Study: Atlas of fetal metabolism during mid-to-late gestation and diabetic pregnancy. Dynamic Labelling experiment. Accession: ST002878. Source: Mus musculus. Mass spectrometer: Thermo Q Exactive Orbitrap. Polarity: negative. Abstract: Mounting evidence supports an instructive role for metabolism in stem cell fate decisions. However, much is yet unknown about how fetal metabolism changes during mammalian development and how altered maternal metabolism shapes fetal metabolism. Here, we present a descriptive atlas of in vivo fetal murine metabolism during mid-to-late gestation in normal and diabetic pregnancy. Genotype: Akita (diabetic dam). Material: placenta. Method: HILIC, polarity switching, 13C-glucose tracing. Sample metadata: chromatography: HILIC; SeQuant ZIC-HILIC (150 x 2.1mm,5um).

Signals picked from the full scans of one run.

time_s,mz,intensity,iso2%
370,234.967,3.0e4,-
372,128.070,1.8e5,-
372,170.044,1.6e5,-
372,184.984,1.6e5,-
372,360.105,1.5e5,-
372,79.955,1.4e5,-
372,112.999,1.2e5,-
372,203.102,1.2e5,-
372,395.985,1.1e5,-
372,358.029,9.8e4,-
372,155.010,9.8e4,-
372,498.016,8.5e4,-
372,220.081,8.5e4,-
372,101.026,8.1e4,-
372,457.985,7.4e4,-
372,153.031,7.0e4,-
372,100.039,6.9e4,-
372,260.149,6.9e4,-
372,495.941,6.3e4,-
372,183.026,6.2e4,-
372,327.158,6.1e4,-
372,320.074,6.0e4,-
372,302.933,5.6e4,-
372,414.802,5.2e4,-
372,116.962,5.1e4,-
372,322.917,4.4e4,-
372,143.033,3.9e4,-
372,164.953,2.6e4,-
375,272.088,1.8e5,-
375,321.048,1.3e5,-
375,369.026,1.2e5,-
375,326.074,1.2e5,-
375,236.076,1.2e5,-
378,188.972,1.2e5,-
378,150.945,5.1e4,-
378,159.065,3.8e4,-
381,386.932,1.8e5,-
381,263.955,1.5e5,-
381,329.023,1.5e5,-
381,121.990,1.1e5,-
381,207.988,8.1e4,-
384,564.797,1.6e5,-
384,298.022,1.5e5,-
384,382.850,1.5e5,-
384,197.983,1.3e5,-
384,363.872,1.1e5,-
384,80.964,1.1e5,-
384,466.877,8.8e4,-
384,197.938,8.7e4,-
384,303.909,6.6e4,-
384,326.884,6.0e4,-
384,461.830,4.8e4,-
387,499.786,1.9e5,-
387,294.027,1.9e5,-
387,537.741,1.8e5,-
387,439.822,1.8e5,-
387,194.991,1.6e5,-
387,173.001,1.4e5,-
387,457.794,1.4e5,-
387,238.952,1.4e5,-
387,521.767,1.4e5,-
387,385.854,1.3e5,-
387,111.007,9.1e4,-
387,464.795,7.2e4,-
387,183.966,4.8e4,-
387,123.900,3.9e4,-
390,219.026,1.4e5,-
390,137.034,1.3e5,-
390,110.071,8.5e4,-
390,190.034,8.0e4,-
390,187.090,7.7e4,-
390,155.057,5.6e4,-
390,300.858,4.9e4,-
390,231.020,3.2e4,-
394,357.793,1.9e5,-
394,432.736,1.9e5,-
394,240.856,1.8e5,-
394,360.796,1.8e5,-
394,496.709,1.7e5,-
394,329.929,1.6e5,-
394,436.772,1.6e5,-
394,474.727,1.5e5,-
394,210.880,1.3e5,-
394,514.681,1.3e5,-
394,313.133,1.2e5,-
394,342.824,1.2e5,-
394,176.042,1.1e5,-
394,320.842,1.1e5,-
394,194.906,1.1e5,-
394,98.947,1.1e5,-
394,416.762,1.0e5,-
394,175.014,9.2e4,-
394,140.938,7.6e4,-
394,341.818,7.4e4,-
394,439.738,6.9e4,-
394,218.912,6.8e4,-
394,476.725,6.8e4,-
394,359.791,6.7e4,-
394,392.782,6.6e4,-
394,498.707,6.2e4,-
